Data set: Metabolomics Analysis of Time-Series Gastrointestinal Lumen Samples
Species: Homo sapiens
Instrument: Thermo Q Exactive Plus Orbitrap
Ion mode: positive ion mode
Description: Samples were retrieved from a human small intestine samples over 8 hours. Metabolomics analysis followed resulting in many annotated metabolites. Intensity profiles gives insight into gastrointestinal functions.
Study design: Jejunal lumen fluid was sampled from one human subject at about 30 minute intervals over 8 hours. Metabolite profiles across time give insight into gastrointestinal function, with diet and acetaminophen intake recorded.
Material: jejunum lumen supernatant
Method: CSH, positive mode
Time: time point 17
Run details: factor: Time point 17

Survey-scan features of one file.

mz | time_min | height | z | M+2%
535.4570 | 12.60 | 1.5e5 | - | -
142.1596 | 12.60 | 1.3e5 | - | -
546.8332 | 12.61 | 2.7e5 | - | -
214.0678 | 12.61 | 2.6e5 | - | -
140.9977 | 12.61 | 1.6e5 | - | -
598.8504 | 12.61 | 3.8e5 | - | -
694.8357 | 12.61 | 1.9e5 | - | -
130.1538 | 12.61 | 1.6e5 | - | -
371.3648 | 12.61 | 1.5e5 | - | -
734.8259 | 12.61 | 1.3e5 | - | -
329.1058 | 12.61 | 1.2e5 | - | -
590.8182 | 12.61 | 1.2e5 | - | -
214.0747 | 12.63 | 7.8e5 | - | -
131.1567 | 12.63 | 1.4e5 | - | -
140.1269 | 12.63 | 1.3e5 | - | -
462.8749 | 12.63 | 1.3e5 | - | -
212.0753 | 12.64 | 4.6e5 | - | -
400.3995 | 12.64 | 1.3e5 | - | -
818.7838 | 12.64 | 1.2e5 | - | -
214.1514 | 12.64 | 4.4e5 | - | -
201.0586 | 12.64 | 2.0e5 | - | -
240.2290 | 12.64 | 1.2e5 | - | -
214.0356 | 12.66 | 6.8e5 | - | -
666.8379 | 12.66 | 1.6e5 | - | -
132.1388 | 12.66 | 1.4e5 | - | -
430.2451 | 12.66 | 1.4e5 | - | -
350.2315 | 12.66 | 1.1e5 | - | -
167.1549 | 12.66 | 3.4e5 | - | -
802.8132 | 12.66 | 1.5e5 | - | -
762.8222 | 12.66 | 1.3e5 | - | -
140.9979 | 12.66 | 1.3e5 | - | -
626.8474 | 12.66 | 1.1e5 | - | -
449.3391 | 12.67 | 5.4e5 | 1 | -
692.8375 | 12.67 | 4.5e5 | - | -
556.8621 | 12.67 | 4.4e5 | - | -
490.8716 | 12.67 | 2.1e5 | - | -
214.1130 | 12.67 | 1.8e5 | - | -
870.8018 | 12.67 | 1.2e5 | - | -
183.1944 | 12.67 | 1.1e5 | - | -
213.2334 | 12.67 | 1.1e5 | - | -
153.1392 | 12.68 | 5.0e5 | - | -
760.8257 | 12.68 | 3.8e5 | - | -
624.8498 | 12.68 | 3.7e5 | - | -
828.8136 | 12.68 | 2.0e5 | - | -
896.8017 | 12.68 | 2.0e5 | - | -
964.7874 | 12.68 | 1.8e5 | - | -
803.5468 | 12.68 | 1.3e5 | - | -
178.1345 | 12.69 | 6.5e5 | - | -
1016.8046 | 12.69 | 2.6e5 | - | -
194.1293 | 12.69 | 2.2e5 | - | -
723.8602 | 12.69 | 2.1e5 | - | -
765.8402 | 12.69 | 2.0e5 | - | -
663.8583 | 12.69 | 1.9e5 | - | -
731.8464 | 12.69 | 1.4e5 | - | -
261.1322 | 12.69 | 1.1e5 | - | -
629.8647 | 12.69 | 1.1e5 | - | -
294.9401 | 12.69 | 8.1e5 | - | -
736.8598 | 12.69 | 8.0e5 | - | -
429.2418 | 12.69 | 5.9e5 | - | -
217.1055 | 12.69 | 5.3e5 | - | -
173.0791 | 12.69 | 4.0e5 | - | -
948.8166 | 12.69 | 2.6e5 | - | -
178.1234 | 12.69 | 2.4e5 | - | -
689.8667 | 12.69 | 2.2e5 | - | -
655.8731 | 12.69 | 2.1e5 | - | -
791.8485 | 12.69 | 2.1e5 | - | -
214.0678 | 12.69 | 1.9e5 | - | -
969.8023 | 12.69 | 1.4e5 | - | -
812.8417 | 12.69 | 1.1e5 | - | -
247.1674 | 12.69 | 1.1e5 | - | -
218.1521 | 12.70 | 2.6e5 | - | -
242.0854 | 12.70 | 1.5e5 | - | -
220.1682 | 12.70 | 1.4e5 | - | -
242.9265 | 12.70 | 1.3e5 | - | -
187.0583 | 12.71 | 5.3e5 | 1 | -
556.9455 | 12.71 | 5.3e5 | - | -
258.0985 | 12.71 | 4.7e5 | - | -
624.9331 | 12.71 | 3.4e5 | - | -
604.8682 | 12.71 | 2.6e5 | - | -
760.9083 | 12.71 | 2.1e5 | - | -
828.8958 | 12.71 | 1.9e5 | - | -
488.9577 | 12.72 | 6.8e5 | - | -
128.9540 | 12.72 | 6.5e5 | - | -
284.9945 | 12.72 | 6.5e5 | - | -
198.9574 | 12.72 | 6.3e5 | - | -
420.9697 | 12.72 | 4.8e5 | - | -
400.9050 | 12.72 | 3.3e5 | - | -
468.8925 | 12.72 | 3.3e5 | - | -
536.8801 | 12.72 | 3.1e5 | - | -
138.1283 | 12.72 | 2.3e5 | - | -
666.9213 | 12.72 | 2.1e5 | - | -
352.9820 | 12.72 | 1.9e5 | - | -
160.1815 | 12.72 | 1.3e5 | - | -
734.9081 | 12.72 | 1.2e5 | - | -
214.1502 | 12.72 | 6.4e5 | - | -
264.9296 | 12.72 | 4.5e5 | - | -
172.2067 | 12.72 | 4.2e5 | - | -
332.9172 | 12.72 | 2.4e5 | - | -
140.0687 | 12.72 | 2.4e5 | - | -
672.8560 | 12.72 | 2.4e5 | - | -
